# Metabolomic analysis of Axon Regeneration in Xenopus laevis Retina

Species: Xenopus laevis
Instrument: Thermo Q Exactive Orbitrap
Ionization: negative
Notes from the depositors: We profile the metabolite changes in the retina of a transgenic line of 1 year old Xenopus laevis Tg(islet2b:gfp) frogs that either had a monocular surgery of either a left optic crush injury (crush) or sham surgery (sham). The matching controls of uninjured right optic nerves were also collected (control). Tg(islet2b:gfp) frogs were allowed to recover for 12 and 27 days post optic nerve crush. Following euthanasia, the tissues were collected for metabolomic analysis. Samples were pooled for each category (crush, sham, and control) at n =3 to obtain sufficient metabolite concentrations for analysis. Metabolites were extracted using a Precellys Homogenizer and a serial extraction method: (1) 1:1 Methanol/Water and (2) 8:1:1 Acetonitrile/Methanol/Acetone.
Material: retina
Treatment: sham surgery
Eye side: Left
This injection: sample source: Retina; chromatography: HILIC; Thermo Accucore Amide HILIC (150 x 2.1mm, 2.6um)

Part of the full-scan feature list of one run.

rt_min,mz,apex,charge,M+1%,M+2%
2.10,206.0126,6.3e4,-,-,-
2.10,137.0081,6.2e4,-,-,-
2.10,236.0960,5.9e4,-,-,-
2.10,256.0499,5.4e4,-,-,-
2.10,219.0905,4.6e4,-,-,-
2.10,321.1030,4.3e4,-,-,-
2.10,287.1519,4.3e4,1,22,-
2.10,300.0971,4.3e4,-,-,-
2.10,190.0037,4.2e4,-,-,-
2.10,228.9941,3.9e4,-,-,-
2.10,314.1128,3.5e4,-,-,-
2.10,129.9749,3.4e4,-,-,-
2.10,107.9928,3.4e4,-,-,-
2.10,248.9607,3.4e4,-,-,-
2.10,439.6847,3.2e4,-,-,-
2.10,231.9316,2.8e4,-,-,-
2.10,209.8336,2.8e4,-,-,-
2.10,441.6818,2.8e4,-,-,-
2.10,387.2313,2.7e4,-,-,-
2.10,166.0039,2.6e4,-,-,-
2.10,117.0183,2.6e4,-,-,-
2.10,209.0615,2.5e4,-,-,-
2.10,118.9299,2.5e4,-,-,-
2.10,419.2209,2.5e4,-,-,-
2.10,182.9880,2.5e4,-,-,-
2.10,115.0026,2.3e4,-,-,-
2.10,443.6789,2.3e4,-,-,-
2.10,252.1090,2.2e4,-,-,-
2.10,256.8222,2.2e4,-,-,-
2.10,316.9484,2.1e4,-,-,-
2.10,137.0236,2.1e4,-,-,-
2.10,253.8272,2.0e4,-,-,-
2.10,135.0750,2.0e4,-,-,-
2.10,183.9198,1.9e4,-,-,-
2.10,263.1154,1.9e4,-,-,-
2.10,423.2077,1.9e4,-,-,-
2.10,84.0079,1.9e4,-,-,-
2.10,131.0354,1.9e4,-,-,-
2.10,311.1690,1.9e4,-,-,-
2.10,241.7582,1.8e4,-,-,-
2.10,287.0783,1.8e4,-,-,-
2.10,159.8661,1.8e4,-,-,-
2.10,180.8131,1.8e4,-,-,-
2.10,437.6882,1.7e4,-,-,-
2.10,405.2051,1.6e4,-,-,-
2.10,279.0562,1.6e4,-,-,-
2.10,258.8195,1.6e4,-,-,-
2.10,156.8728,1.6e4,-,-,-
2.10,179.9023,1.5e4,-,-,-
2.10,238.0932,1.4e4,-,-,-
2.10,373.2153,1.4e4,-,-,-
2.10,239.7604,1.4e4,-,-,-
2.10,157.0594,1.4e4,-,-,-
2.10,309.0671,1.3e4,-,-,-
2.10,318.0876,1.3e4,-,-,-
2.10,105.0182,1.3e4,-,-,-
2.10,187.1000,1.3e4,-,-,-
2.10,262.1201,1.3e4,-,-,-
2.10,164.1016,1.2e4,-,-,-
2.10,268.1825,1.2e4,-,-,-
2.10,116.0030,1.2e4,-,-,-
2.10,87.7234,1.2e4,-,-,-
2.10,157.0634,1.2e4,-,-,-
2.10,145.0498,1.2e4,-,-,-
2.10,215.1320,1.1e4,-,-,-
2.10,236.0807,1.1e4,-,-,-
2.10,266.9893,1.1e4,-,-,-
2.10,131.0340,1.1e4,-,-,-
2.10,201.1162,1.1e4,-,-,-
2.10,308.1718,1.1e4,-,-,-
2.10,269.9871,1.1e4,-,-,-
2.10,126.9041,1.1e4,-,-,-
2.10,254.0124,1.1e4,-,-,-
2.10,434.2395,1.0e4,-,-,-
2.10,108.9010,1.0e4,-,-,-
2.10,252.0146,1.0e4,-,-,-
2.10,368.0844,9.8e3,-,-,-
2.10,254.1070,9.5e3,-,-,-
2.10,409.1922,9.2e3,-,-,-
2.10,223.0023,9.1e3,-,-,-
2.10,251.1152,9.0e3,-,-,-
2.10,297.1532,8.7e3,-,-,-
2.10,300.0318,8.6e3,-,-,-
2.10,129.0183,8.6e3,-,-,-
2.10,88.0028,8.5e3,-,-,-
2.10,789.5070,8.4e3,-,-,-
2.12,173.0851,7.9e4,-,-,-
2.12,194.9882,3.1e4,-,-,-
2.12,258.9848,1.8e4,-,-,-
2.14,155.8733,4.1e5,-,-,-
2.17,173.0847,3.0e5,-,-,-
2.17,172.0843,2.2e5,-,-,-
2.17,257.8196,2.0e5,-,-,-
2.17,255.8225,2.0e5,-,-,-
2.17,156.0561,1.2e5,1,11,-
2.17,180.8992,8.7e4,-,-,-
2.17,135.9702,7.9e4,-,-,-
2.17,172.0923,7.7e4,-,-,-
2.17,187.1067,7.6e4,-,-,-
2.17,170.8704,7.2e4,-,-,-
2.17,172.8673,5.3e4,-,-,-
2.17,172.0269,3.7e4,-,-,-
2.17,161.8418,3.7e4,-,-,-
2.17,180.9727,3.3e4,-,-,-
2.17,182.8963,2.9e4,-,-,-
2.17,231.9317,2.2e4,-,-,-
2.17,114.0164,2.2e4,-,-,-
2.17,135.0192,2.1e4,-,-,-
2.17,249.0996,1.8e4,-,-,-
2.17,126.8801,1.7e4,-,-,-
2.17,136.9090,1.6e4,-,-,-
2.17,126.9042,1.1e4,-,-,-
2.17,218.1298,9.2e3,-,-,-
2.23,139.0009,4.3e4,-,-,-
2.24,212.9788,1.3e5,-,-,-
2.26,136.8619,3.5e5,-,-,-
2.28,82.9705,1.0e5,-,-,-
2.28,219.0967,7.6e4,-,-,-
2.28,173.0843,5.5e4,-,-,-
2.30,125.8985,4.1e5,-,-,-
2.30,139.0013,3.9e5,-,-,-
2.30,164.8358,3.6e5,-,-,-
2.30,312.7319,3.1e5,1,7,69
2.30,235.9265,2.5e5,-,-,-
2.30,148.0068,2.2e5,-,-,-
2.30,244.8073,2.0e5,-,-,-
2.30,246.8056,1.8e5,-,-,-
2.30,135.9704,1.6e5,-,-,-
2.30,191.0003,1.6e5,-,-,-
2.30,128.9589,1.4e5,-,-,-
2.30,180.9729,1.3e5,-,-,-
2.30,205.8398,1.3e5,-,-,-
2.30,207.8368,1.2e5,-,-,-
2.30,229.7914,1.2e5,-,-,-
2.30,230.7667,1.2e5,-,-,-
2.30,105.9595,1.1e5,-,-,-
2.30,138.0049,9.7e4,-,-,-
2.30,345.1842,9.0e4,-,-,-
2.30,316.7272,8.8e4,-,-,-
2.30,231.9321,7.6e4,-,-,-
2.30,158.8463,7.4e4,-,-,-
2.30,212.8349,7.3e4,-,-,-
2.30,305.9640,7.1e4,-,-,-
2.30,307.9615,6.8e4,-,-,-
2.30,256.0502,6.7e4,-,-,-
2.30,178.8800,6.2e4,-,-,-
2.30,264.1361,6.2e4,-,-,-
2.30,206.0128,6.1e4,-,-,-
2.30,248.8031,5.3e4,-,-,-
2.30,129.9752,4.7e4,-,-,-
2.30,209.8339,4.7e4,-,-,-
2.30,118.0038,4.6e4,-,-,-
2.30,180.8784,4.0e4,-,-,-
2.30,222.0805,4.0e4,-,-,-
2.30,190.0040,3.8e4,-,-,-
2.30,82.9531,3.6e4,-,-,-
2.30,287.1523,3.5e4,-,-,-
2.30,89.0234,2.9e4,-,-,-
2.30,314.1128,2.6e4,-,-,-
2.30,121.0035,2.5e4,-,-,-
2.30,328.1285,2.4e4,-,-,-
2.30,316.9486,2.3e4,-,-,-
2.30,84.0080,2.2e4,-,-,-
2.30,277.1314,2.1e4,-,-,-
2.30,336.0783,2.1e4,-,-,-
2.30,309.9590,2.0e4,-,-,-
2.30,325.1851,2.0e4,-,-,-
2.30,209.0617,2.0e4,-,-,-
2.30,75.0076,1.9e4,-,-,-
2.30,199.8869,1.9e4,-,-,-
2.30,180.9233,1.8e4,-,-,-
2.30,224.0774,1.7e4,-,-,-
2.30,264.9352,1.7e4,-,-,-
2.30,135.0751,1.6e4,-,-,-
2.30,114.0165,1.6e4,-,-,-
2.30,222.7981,1.6e4,-,-,-
2.30,252.1092,1.5e4,-,-,-
2.30,249.0998,1.5e4,-,-,-
2.30,789.4903,1.5e4,-,-,-
2.30,233.9311,1.4e4,-,-,-
2.30,139.8962,1.1e4,-,-,-
2.30,156.8710,1.0e4,-,-,-
2.30,287.0786,9.4e3,-,-,-
2.31,310.7340,1.8e5,-,-,-
2.31,422.2307,4.3e4,-,-,-
2.31,381.1606,3.7e4,-,-,-
2.31,318.7249,1.7e4,-,-,-
2.33,244.9854,3.6e5,1,4,-
2.33,162.9816,3.4e5,-,-,-
2.33,144.9909,3.3e5,-,-,-
2.33,68.9944,3.1e5,-,-,-
2.33,107.9927,1.6e5,-,-,-
2.33,344.9792,1.6e5,-,-,-
2.33,201.8017,1.6e5,-,-,-
2.33,194.9881,1.5e5,-,-,-
2.33,168.9887,1.1e5,-,-,-
2.33,294.9823,8.9e4,-,-,-
2.33,258.9847,6.8e4,-,-,-
2.33,126.9348,6.1e4,-,-,-
2.33,228.9941,5.6e4,-,-,-
